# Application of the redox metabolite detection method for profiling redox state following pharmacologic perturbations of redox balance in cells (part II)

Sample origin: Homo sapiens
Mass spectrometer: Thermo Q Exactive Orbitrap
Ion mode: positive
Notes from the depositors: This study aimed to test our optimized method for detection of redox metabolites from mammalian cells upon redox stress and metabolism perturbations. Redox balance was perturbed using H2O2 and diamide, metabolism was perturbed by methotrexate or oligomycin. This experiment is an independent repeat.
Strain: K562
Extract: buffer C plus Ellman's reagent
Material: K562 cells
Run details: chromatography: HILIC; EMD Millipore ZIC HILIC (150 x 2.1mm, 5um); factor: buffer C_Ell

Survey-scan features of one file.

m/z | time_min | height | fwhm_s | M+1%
492.008 | 10.40 | 2.5e5 | 26 | -
365.105 | 10.40 | 2.4e5 | 17 | -
126.022 | 10.40 | 1.2e5 | 28 | -
151.096 | 10.40 | 1.1e5 | 228 | -
452.067 | 10.40 | 1.0e5 | 11 | -
258.662 | 10.40 | 1.0e5 | 17 | -
262.151 | 10.40 | 1.0e5 | 9 | -
139.098 | 10.40 | 9.7e4 | 26 | -
347.167 | 10.40 | 9.7e4 | 11 | -
318.129 | 10.40 | 9.6e4 | 20 | -
355.068 | 10.40 | 8.6e4 | 13 | -
464.044 | 10.40 | 8.4e4 | 11 | -
151.983 | 10.40 | 5.8e4 | 9 | -
303.177 | 10.40 | 5.4e4 | 9 | -
684.200 | 10.40 | 5.3e4 | 20 | -
219.195 | 10.40 | 4.8e4 | 9 | -
200.184 | 10.40 | 4.6e4 | 9 | -
263.013 | 10.43 | 9.1e5 | 13 | -
349.054 | 10.43 | 4.7e5 | 13 | 14
232.140 | 10.43 | 4.5e5 | 11 | -
144.982 | 10.43 | 3.8e5 | 171 | -
235.092 | 10.43 | 3.8e5 | 17 | -
234.077 | 10.43 | 2.9e5 | 20 | -
231.026 | 10.43 | 2.3e5 | 15 | -
187.071 | 10.43 | 2.3e5 | 13 | -
137.046 | 10.43 | 1.6e5 | 13 | -
148.080 | 10.43 | 1.5e5 | 26 | -
267.118 | 10.43 | 1.4e5 | 20 | -
730.237 | 10.43 | 1.3e5 | 11 | -
255.008 | 10.43 | 1.3e5 | 9 | -
204.134 | 10.43 | 1.3e5 | 11 | -
371.036 | 10.43 | 1.3e5 | 11 | -
233.026 | 10.43 | 1.1e5 | 15 | -
349.135 | 10.43 | 1.0e5 | 11 | -
125.071 | 10.43 | 9.7e4 | 30 | -
513.977 | 10.43 | 9.7e4 | 15 | -
436.074 | 10.43 | 9.1e4 | 11 | -
261.155 | 10.43 | 9.0e4 | 11 | -
537.166 | 10.43 | 9.0e4 | 228 | -
297.083 | 10.43 | 7.9e4 | 11 | -
174.998 | 10.43 | 7.8e4 | 9 | -
212.084 | 10.43 | 7.3e4 | 20 | -
112.087 | 10.43 | 6.8e4 | 9 | -
156.987 | 10.43 | 6.7e4 | 9 | -
261.242 | 10.43 | 5.3e4 | 20 | -
123.040 | 10.47 | 2.1e5 | 37 | -
226.180 | 10.47 | 1.8e5 | 254 | -
266.109 | 10.47 | 1.5e5 | 9 | -
318.177 | 10.47 | 1.4e5 | 9 | -
157.074 | 10.47 | 1.1e5 | 15 | -
318.202 | 10.47 | 1.0e5 | 11 | -
261.119 | 10.47 | 1.0e5 | 9 | -
950.931 | 10.47 | 1.0e5 | 11 | -
210.196 | 10.47 | 9.3e4 | 156 | -
233.042 | 10.47 | 8.7e4 | 9 | -
72.081 | 10.47 | 8.4e4 | 22 | -
284.995 | 10.47 | 7.9e4 | 9 | -
177.113 | 10.47 | 7.8e4 | 26 | -
131.162 | 10.47 | 7.3e4 | 24 | -
158.165 | 10.47 | 6.6e4 | 13 | -
344.228 | 10.47 | 6.1e4 | 17 | -
89.107 | 10.47 | 5.8e4 | 9 | -
309.129 | 10.51 | 3.6e5 | 28 | -
276.155 | 10.51 | 2.1e5 | 13 | -
268.103 | 10.51 | 1.7e5 | 20 | -
241.048 | 10.51 | 1.4e5 | 13 | -
274.990 | 10.51 | 9.5e4 | 11 | -
141.091 | 10.51 | 4.6e4 | 9 | -
253.008 | 10.54 | 4.2e5 | 20 | -
231.011 | 10.54 | 2.0e5 | 11 | -
142.026 | 10.54 | 1.8e5 | 15 | -
326.014 | 10.54 | 8.6e4 | 9 | -
164.008 | 10.54 | 8.0e4 | 13 | -
332.999 | 10.54 | 7.0e4 | 11 | -
150.112 | 10.54 | 6.6e4 | 30 | -
213.160 | 10.54 | 6.3e4 | 17 | -
170.129 | 10.54 | 6.1e4 | 11 | -
154.086 | 10.54 | 6.0e4 | 15 | -
227.175 | 10.54 | 4.7e4 | 11 | -
338.076 | 10.58 | 4.4e5 | 11 | -
262.103 | 10.58 | 4.0e5 | 37 | -
276.084 | 10.58 | 2.8e5 | 9 | -
452.843 | 10.58 | 1.8e5 | 13 | -
262.906 | 10.58 | 1.8e5 | 13 | -
450.019 | 10.58 | 1.1e5 | 30 | -
237.108 | 10.58 | 1.1e5 | 15 | -
254.087 | 10.58 | 9.9e4 | 15 | -
287.052 | 10.58 | 9.4e4 | 13 | -
391.284 | 10.58 | 9.1e4 | 120 | -
304.032 | 10.58 | 8.3e4 | 11 | -
357.933 | 10.58 | 8.1e4 | 11 | -
275.934 | 10.58 | 6.8e4 | 13 | -
248.053 | 10.58 | 6.1e4 | 15 | -
576.410 | 10.58 | 5.6e4 | 11 | -
142.948 | 10.61 | 6.4e5 | 15 | -
138.055 | 10.61 | 5.2e5 | 13 | -
190.107 | 10.61 | 4.4e5 | 206 | -
176.961 | 10.61 | 4.3e5 | 15 | -
221.077 | 10.61 | 4.0e5 | 19 | -
261.108 | 10.61 | 2.2e5 | 15 | -
